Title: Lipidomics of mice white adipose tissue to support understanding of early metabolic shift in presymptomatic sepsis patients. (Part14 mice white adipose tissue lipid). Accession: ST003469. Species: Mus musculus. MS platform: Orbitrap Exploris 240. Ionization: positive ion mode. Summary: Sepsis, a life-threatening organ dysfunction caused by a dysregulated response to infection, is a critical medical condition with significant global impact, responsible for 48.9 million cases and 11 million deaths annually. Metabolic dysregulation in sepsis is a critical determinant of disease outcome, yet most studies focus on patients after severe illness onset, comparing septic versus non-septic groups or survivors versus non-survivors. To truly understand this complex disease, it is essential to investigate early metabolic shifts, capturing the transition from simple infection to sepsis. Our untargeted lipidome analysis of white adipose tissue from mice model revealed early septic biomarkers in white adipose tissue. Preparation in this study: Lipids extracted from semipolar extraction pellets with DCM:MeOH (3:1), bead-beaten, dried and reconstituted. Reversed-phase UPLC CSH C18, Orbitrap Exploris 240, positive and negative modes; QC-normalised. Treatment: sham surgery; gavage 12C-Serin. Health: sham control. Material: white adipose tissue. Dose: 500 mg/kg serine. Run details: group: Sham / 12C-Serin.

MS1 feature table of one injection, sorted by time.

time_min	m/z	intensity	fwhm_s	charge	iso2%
14.36	1338.379	2.2e5	3	-	-
14.36	951.285	1.9e5	3	-	-
14.36	1161.287	1.4e5	7	-	-
14.36	1171.326	1.4e5	3	-	-
14.39	699.554	1.2e6	4	1	10
14.39	774.357	5.1e5	4	1	-
14.39	722.628	4.9e5	5	1	-
14.39	580.603	1.6e5	3	-	-
14.40	750.661	1.2e6	4	1	15
14.40	715.527	7.2e5	4	1	18
14.40	772.274	7.0e5	4	1	52
14.40	736.644	5.3e5	4	1	-
14.40	913.769	1.7e5	3	-	-
14.41	721.719	1.3e6	4	1	15
14.41	630.619	8.8e5	4	1	-
14.41	686.586	3.8e5	3	1	-
14.41	707.703	2.7e5	3	-	-
14.42	892.244	6.4e5	3	1	81
14.42	1233.275	2.5e5	3	1	-
14.42	1232.276	1.9e5	3	-	-
14.42	1176.210	1.7e5	4	-	-
14.42	1179.211	1.5e5	5	-	-
14.44	776.677	8.5e5	4	1	-
14.44	725.570	8.0e5	5	1	-
14.44	741.543	5.4e5	4	1	23
14.44	604.603	4.8e5	3	1	-
14.44	762.661	4.4e5	4	1	-
14.44	692.620	3.6e5	3	-	-
14.44	748.645	3.0e5	3	1	-
14.45	622.614	1.3e6	4	1	-
14.45	644.596	8.7e5	4	1	-
14.45	695.703	4.7e5	3	1	-
14.45	697.575	2.1e5	3	-	-
14.45	914.778	1.4e5	11	-	-
14.46	1206.293	1.4e6	6	1	103
14.46	906.260	1.0e6	3	1	68
14.46	1271.260	7.7e5	15	-	-
14.46	1263.357	6.4e5	4	1	89
14.46	288.922	5.9e5	107	-	-
14.46	1262.356	4.8e5	4	-	-
14.46	666.604	4.5e5	4	-	-
14.46	1355.255	2.0e5	6	-	-
14.46	278.893	1.9e5	76	-	-
14.46	784.666	1.8e5	11	-	-
14.46	906.775	1.6e5	4	-	-
14.46	724.042	1.4e5	7	-	-
14.47	1389.309	7.6e5	3	1	-
14.47	299.062	3.9e5	5	-	-
14.47	224.128	3.8e5	32	-	-
14.47	355.070	3.6e5	3	-	-
14.47	1476.239	2.7e5	16	1	-
14.47	1126.391	2.6e5	3	-	-
14.47	781.580	2.6e5	5	-	-
14.47	1480.241	2.4e5	19	1	-
14.47	220.935	2.4e5	16	-	-
14.47	566.570	2.4e5	17	-	-
14.47	868.646	2.3e5	4	-	-
14.47	549.507	2.3e5	28	-	-
14.47	759.225	2.3e5	7	-	-
14.47	1112.342	2.3e5	3	-	-
14.47	760.223	2.0e5	11	-	-
14.47	342.602	1.8e5	3	-	-
14.47	216.923	1.5e5	12	-	-
14.47	536.166	1.5e5	8	-	-
14.47	656.401	1.5e5	17	-	-
14.47	350.892	1.4e5	26	-	-
14.47	679.709	1.3e5	3	-	-
14.48	1369.165	1.2e6	3	1	84
14.48	1370.603	1.2e6	3	1	-
14.48	1382.290	1.2e6	15	-	-
14.48	1409.410	1.1e6	4	-	-
14.48	1369.559	8.8e5	4	-	-
14.48	1369.210	8.5e5	3	1	81
14.48	1368.164	8.3e5	3	-	-
14.48	1368.603	7.9e5	4	-	-
14.48	1371.557	6.6e5	4	-	-
14.48	1395.398	5.9e5	3	-	-
14.48	359.029	5.6e5	3	-	-
14.48	886.749	5.5e5	14	1	-
14.48	1369.103	4.8e5	3	2	-
14.48	1333.343	4.4e5	2	1	-
14.48	1127.392	3.7e5	3	1	57
14.48	1353.364	2.8e5	3	1	-
14.48	606.618	2.6e5	5	-	-
14.48	1469.454	2.5e5	3	-	-
14.48	616.463	2.4e5	89	-	-
14.48	396.332	2.2e5	16	-	-
14.48	459.361	2.1e5	5	-	-
14.48	1439.464	2.0e5	3	1	-
14.48	1383.396	2.0e5	3	1	98
14.48	268.978	2.0e5	3	-	-
14.48	342.102	1.8e5	3	-	-
14.48	342.340	1.7e5	3	-	-
14.48	1307.401	1.6e5	7	-	-
14.48	342.352	1.6e5	3	-	-
14.48	898.171	1.6e5	6	-	-
14.48	382.316	1.6e5	16	-	-
14.48	1354.256	1.5e5	9	-	-
14.48	408.368	1.4e5	69	-	-
14.48	491.309	1.3e5	5	-	-
14.48	239.103	1.3e5	18	-	-
14.49	1100.214	2.2e5	7	1	84
14.49	527.434	2.0e5	4	-	-
14.49	549.416	1.9e5	4	-	-
14.49	646.474	1.8e5	6	-	-
14.49	610.184	1.8e5	12	-	-
14.49	817.608	1.7e5	8	-	-
14.49	937.747	1.6e5	3	-	-
14.49	810.603	1.5e5	13	-	-
14.49	1034.679	1.4e5	12	-	-
14.49	602.448	1.4e5	67	-	-
14.49	356.909	1.4e5	14	-	-
14.50	928.758	3.0e5	6	1	-
14.50	702.214	3.0e5	70	-	-
14.50	724.536	2.5e5	7	-	-
14.50	496.421	2.2e5	97	-	-
14.50	584.473	1.6e5	81	-	-
14.50	701.193	1.5e5	5	-	-
14.50	875.651	1.5e5	5	-	-
14.51	648.629	1.6e6	4	1	9
14.51	670.611	9.2e5	4	-	-
14.51	721.719	6.1e5	4	-	-
14.51	1479.242	3.2e5	22	-	-
14.51	569.434	2.4e5	20	-	-
14.51	1148.326	1.6e5	3	-	-
14.51	1146.327	1.5e5	5	-	-
14.52	1223.344	1.8e5	6	-	-
14.52	699.256	1.5e5	8	-	-
14.53	829.715	1.3e5	5	-	-
14.54	1040.246	3.2e5	3	1	96
14.56	917.720	3.3e5	12	1	-
14.56	933.696	2.4e5	11	-	-
14.56	1235.362	1.8e5	3	1	-
14.56	832.701	1.4e5	5	1	-
14.56	1234.363	1.4e5	3	-	-
14.57	1326.322	7.3e5	18	1	-
14.58	1309.299	1.9e5	10	-	-
14.59	712.645	1.2e6	4	1	12
14.59	677.512	6.5e5	4	1	-
14.59	698.629	5.2e5	5	1	-
14.59	962.322	4.2e5	3	1	69
14.59	1311.300	2.2e5	10	1	-
14.59	1296.285	1.6e5	18	-	-
14.60	1322.323	1.2e6	14	-	-
14.60	1325.322	1.2e6	18	-	-
14.60	661.538	1.2e6	5	1	-
14.60	1357.317	6.1e5	14	1	67
14.60	865.689	2.5e5	8	1	-
14.60	1273.257	1.9e5	7	-	-
14.60	331.248	1.8e5	18	-	-
14.60	721.207	1.7e5	8	-	-
14.60	670.242	1.5e5	67	-	-
14.60	811.103	1.5e5	19	-	-
14.60	740.551	1.5e5	18	-	-
14.60	522.204	1.4e5	16	-	-
14.60	1294.285	1.3e5	11	-	-
14.61	912.766	4.9e5	11	1	-
14.61	919.735	4.6e5	4	-	-
14.61	935.710	2.8e5	3	-	-
14.61	844.276	2.1e5	3	-	-
14.61	790.588	1.7e5	14	-	-
14.61	227.449	1.6e5	3	-	-
14.61	798.263	1.4e5	5	-	-
14.61	753.060	1.4e5	22	-	-
14.62	890.318	1.3e6	3	1	74
14.62	1230.404	1.1e6	4	1	83
14.62	914.780	9.9e5	4	1	-
14.62	1216.401	8.4e5	3	1	-
14.62	1229.400	7.1e5	4	-	-
14.62	860.733	4.2e5	15	1	-
14.62	1472.340	2.8e5	10	-	-
14.62	1215.386	2.2e5	3	-	-
14.62	646.474	2.1e5	3	-	-
14.62	970.842	2.1e5	4	-	-
14.62	968.827	1.8e5	9	-	-
14.62	956.827	1.7e5	4	-	-
14.63	1356.323	5.6e5	6	-	-
14.63	203.086	4.6e5	5	-	-
14.63	891.704	3.8e5	15	1	-
14.63	942.811	2.9e5	5	-	-
14.63	907.679	2.5e5	17	-	-
14.63	1354.335	2.4e5	5	1	-
14.63	624.630	1.6e5	5	-	-
14.63	782.083	1.5e5	21	-	-
14.63	850.250	1.4e5	22	-	-
14.63	918.810	1.4e5	12	-	-
14.63	851.251	1.3e5	7	-	-
14.63	335.279	1.3e5	16	-	-
14.64	736.643	1.7e6	5	1	-
14.64	1204.313	1.5e6	3	1	-
14.64	1262.365	1.2e6	4	1	96
14.64	1131.333	2.4e5	3	-	-
14.64	940.796	2.3e5	10	1	-
14.64	1248.338	2.2e5	3	1	74
14.64	768.671	1.7e5	12	-	-
14.64	1247.339	1.6e5	6	-	-
14.64	849.518	1.4e5	11	-	-
14.65	790.691	1.3e6	4	1	17
14.65	776.676	6.5e5	4	1	23
14.65	1260.377	5.4e5	3	1	-
